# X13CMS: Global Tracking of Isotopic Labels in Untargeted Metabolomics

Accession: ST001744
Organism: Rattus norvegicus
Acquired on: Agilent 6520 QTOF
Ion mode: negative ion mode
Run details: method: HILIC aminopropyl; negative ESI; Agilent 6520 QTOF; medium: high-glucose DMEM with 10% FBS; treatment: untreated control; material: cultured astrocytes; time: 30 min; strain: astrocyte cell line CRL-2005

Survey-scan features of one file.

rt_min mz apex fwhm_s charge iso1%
16.13 718.036 2.7e3 39 - -
16.13 1231.978 2.6e3 80 - -
16.13 1243.463 2.6e3 22 - -
16.15 1195.517 3.0e3 43 - -
16.15 1218.959 2.9e3 32 - -
16.15 1339.971 2.7e3 15 - -
16.15 1294.471 2.5e3 15 - -
16.16 1214.488 2.5e3 12 - -
16.18 1448.973 2.8e3 47 - -
16.18 1499.961 2.5e3 20 - -
16.18 1434.955 2.5e3 34 - -
16.20 1269.965 3.1e3 54 - -
16.20 1353.944 3.0e3 106 - -
16.20 1229.964 2.9e3 8 - -
16.20 964.023 2.8e3 41 - -
16.20 1096.011 2.6e3 18 - -
16.20 1185.498 2.4e3 14 - -
16.21 1114.518 2.8e3 23 - -
16.21 1460.969 2.7e3 5 - -
16.21 1307.982 2.7e3 20 - -
16.23 803.483 2.9e3 58 - -
16.23 1441.986 2.7e3 7 - -
16.23 1285.976 2.4e3 22 - -
16.24 495.170 4.2e3 116 - -
16.24 843.472 2.4e3 10 - -
16.26 284.266 3.9e3 311 - -
16.26 1312.963 3.4e3 54 - -
16.26 1254.486 3.2e3 68 - -
16.26 815.999 2.5e3 27 - -
16.27 1132.986 2.4e3 7 - -
16.29 891.005 2.9e3 6 - -
16.29 1136.973 2.4e3 8 - -
16.31 1457.978 2.5e3 8 - -
16.32 882.025 2.9e3 36 - -
16.32 1160.464 2.8e3 91 - -
16.32 1187.967 2.8e3 87 - -
16.32 1161.979 2.7e3 54 - -
16.35 130.084 2.5e3 22 - -
16.35 1470.973 2.5e3 8 - -
16.35 1238.995 2.4e3 7 - -
